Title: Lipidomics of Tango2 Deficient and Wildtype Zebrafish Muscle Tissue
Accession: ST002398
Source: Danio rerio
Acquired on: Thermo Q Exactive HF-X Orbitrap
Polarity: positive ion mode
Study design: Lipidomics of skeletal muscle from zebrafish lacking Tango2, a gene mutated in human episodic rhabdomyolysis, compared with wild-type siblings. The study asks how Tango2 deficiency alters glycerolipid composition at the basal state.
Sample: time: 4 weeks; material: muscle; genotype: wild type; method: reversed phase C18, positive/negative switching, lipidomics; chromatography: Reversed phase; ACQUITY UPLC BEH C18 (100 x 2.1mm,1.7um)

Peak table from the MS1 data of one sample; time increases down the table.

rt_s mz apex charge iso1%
521 1566.1085 4.6e6 - -
521 1622.0869 4.2e6 1 110
521 1544.0755 2.6e6 - -
521 919.5427 2.5e6 - -
521 759.4380 2.3e6 - -
521 899.5983 2.1e6 - -
521 520.3395 1.9e6 - -
523 786.5619 2.5e7 1 52
523 743.4631 8.2e6 1 45
523 1546.0857 8.0e6 1 106
523 1523.0896 4.8e6 - -
523 834.5075 3.6e6 1 61
523 1684.1317 3.4e6 1 89
523 886.5921 3.4e6 - -
524 677.4328 2.4e7 1 48
524 814.5757 1.4e7 1 55
524 902.5666 9.6e6 1 70
524 842.5101 9.4e6 1 52
524 707.4422 4.1e6 1 44
524 785.5583 4.0e6 - -
524 894.5629 3.4e6 - -
524 918.5424 2.3e6 - -
524 585.4509 1.6e6 - -
525 882.5222 3.9e6 - -
525 864.5895 3.8e6 1 64
525 661.4376 3.0e6 - -
525 712.4919 3.0e6 - -
525 671.5592 2.8e6 1 50
525 985.2748 1.7e6 - -
527 835.5700 9.1e6 - -
527 789.5252 7.7e6 - -
527 737.4915 5.4e6 - -
527 784.4887 5.4e6 1 55
527 621.3711 5.2e6 1 53
527 772.5453 4.2e6 1 69
527 694.4602 3.6e6 - -
527 884.5902 2.4e6 - -
527 243.2875 2.3e6 - -
527 565.3081 2.2e6 1 55
527 637.3061 1.9e6 - -
527 684.6113 1.5e6 - -
528 599.5036 1.1e7 1 39
528 429.3727 7.9e6 1 33
528 1796.6971 5.5e6 1 143
528 690.5071 4.3e6 1 42
528 553.3904 4.0e6 - -
528 464.4464 2.8e6 - -
528 726.5435 2.8e6 - -
529 846.6017 1.6e7 1 50
529 531.4079 1.5e7 1 31
529 1597.1043 4.5e6 - -
529 465.4503 1.6e6 - -
531 662.5130 6.8e6 1 53
531 908.3660 2.4e6 - -
531 1039.4866 2.3e6 - -
531 700.4876 2.3e6 - -
532 868.5261 3.0e7 1 55
532 793.4772 8.4e6 1 57
532 838.5851 4.9e6 - -
532 718.5294 2.5e6 - -
532 550.3295 1.5e6 - -
532 712.5259 1.4e6 - -
534 1636.1328 3.1e7 1 99
534 1484.6319 1.5e7 1 106
534 1642.0841 6.3e6 1 106
534 1505.1086 6.0e6 1 89
534 879.7435 5.4e6 1 86
534 1666.1481 5.0e6 1 98
534 845.5270 2.5e6 1 73
534 1520.0730 2.0e6 1 85
535 671.5036 3.0e7 1 61
535 1572.1024 2.1e7 1 97
535 1508.0695 1.8e7 1 92
535 1598.1209 1.1e7 1 94
535 1622.1185 9.5e6 1 94
535 1496.0685 8.8e6 1 97
535 1668.1112 5.0e6 1 117
535 1618.0874 4.4e6 1 101
535 1682.1178 4.1e6 1 105
535 770.5144 3.8e6 - -
535 1595.1038 3.6e6 1 136
535 1616.1183 3.4e6 - -
535 1458.0570 3.2e6 1 103
535 595.4715 3.1e6 - -
535 1582.0866 2.9e6 - -
535 573.4876 2.9e6 - -
535 707.5693 2.8e6 1 67
535 1566.0515 2.5e6 - -
535 721.4586 2.4e6 - -
535 1207.3322 2.2e6 - -
535 760.4876 2.1e6 - -
535 1504.4072 2.0e6 - -
535 207.7669 1.9e6 - -
535 385.2738 1.7e6 - -
536 776.5205 3.4e7 1 46
536 738.5065 3.4e7 1 54
536 1534.0873 2.7e7 1 101
536 1560.1020 2.4e7 1 90
536 597.4878 2.2e7 1 42
536 738.5435 2.0e7 1 47
536 1522.0861 9.6e6 1 104
536 1548.0990 9.0e6 - -
536 1592.0665 5.3e6 - -
536 1568.0721 4.8e6 1 105
536 1134.8157 4.7e6 1 72
536 736.4929 4.3e6 - -
536 567.9103 4.3e6 - -
536 717.4473 3.8e6 - -
536 1498.4114 3.6e6 - -
536 1606.0934 3.5e6 1 95
536 1577.4276 2.6e6 - -
536 1429.0729 2.5e6 - -
536 1632.0930 2.4e6 - -
536 681.5501 1.8e6 - -
536 383.3308 1.5e6 - -
537 623.5037 1.9e7 1 43
537 760.5485 9.1e6 1 44
537 218.8753 4.9e6 - -
537 784.5668 4.7e6 - -
537 1796.4878 4.1e6 - -
537 1484.0720 3.8e6 1 80
537 671.5599 2.6e6 - -
537 748.5471 2.3e6 1 44
537 256.2635 1.5e6 - -
539 649.5190 2.5e7 1 50
539 909.5486 5.3e6 1 53
539 1205.3351 5.3e6 - -
539 883.5315 4.3e6 - -
539 688.5283 3.3e6 - -
539 874.5541 2.7e6 - -
539 1711.1568 2.0e6 - -
539 1869.5060 1.6e6 - -
540 740.5584 2.3e7 1 50
540 611.4674 1.4e7 1 38
540 842.5672 1.3e7 1 62
540 928.5833 1.1e7 1 65
540 628.4938 9.4e6 1 50
540 714.5432 7.6e6 - -
540 633.4489 7.2e6 1 46
540 868.5850 7.1e6 1 54
540 750.5441 5.3e6 1 60
540 898.5922 4.6e6 1 82
540 1686.1474 4.4e6 1 108
540 335.2578 4.3e6 - -
540 912.6100 3.8e6 - -
540 593.4562 3.0e6 - -
540 926.5753 2.8e6 - -
540 944.5584 2.3e6 - -
540 774.5070 2.2e6 - -
540 1872.5076 2.1e6 - -
540 727.5463 1.7e6 - -
540 783.4966 1.6e6 - -
540 1192.8052 1.5e6 - -
540 1175.7046 1.5e6 - -
541 896.6170 8.1e6 1 49
541 1153.7216 3.1e6 - -
541 827.5967 2.9e6 - -
541 724.4923 2.6e6 - -
541 649.4244 2.5e6 - -
541 842.5127 1.9e6 - -
541 387.3452 1.7e6 - -
543 902.5676 1.8e7 1 58
543 918.5414 4.4e6 1 62
543 445.3676 4.3e6 1 39
543 774.5650 4.2e6 1 53
543 682.5621 2.8e6 - -
543 583.4726 1.5e6 - -
544 762.5441 1.9e7 1 45
544 826.5369 8.5e6 - -
544 384.3260 8.4e6 1 37
544 611.5031 5.3e6 - -
544 1736.1634 2.4e6 - -
544 985.2761 1.7e6 - -
544 1652.4455 1.5e6 - -
545 685.6244 2.2e7 1 47
545 752.5202 1.7e7 1 50
545 789.5632 1.2e7 - -
545 665.6554 1.1e7 1 49
545 647.6448 1.1e7 1 55
545 386.3418 6.6e6 - -
545 736.5475 5.4e6 1 32
545 863.5936 4.0e6 - -
545 743.6780 3.8e6 1 64
545 707.6060 3.4e6 1 64
545 894.6007 3.0e6 1 74
545 824.5361 2.9e6 1 55
545 661.5414 2.4e6 - -
545 1712.1638 2.4e6 - -
545 885.6083 2.0e6 - -
545 1674.1439 2.0e6 - -
545 637.3058 1.7e6 - -
545 482.1509 1.5e6 - -
545 1060.2937 1.5e6 - -
547 810.5050 1.9e7 1 40
547 798.5628 1.6e7 1 55
547 1194.8193 9.5e6 1 81
547 894.5413 7.5e6 1 46
547 1648.1364 7.3e6 1 128
547 715.5471 3.4e6 - -
547 772.5499 2.6e6 - -
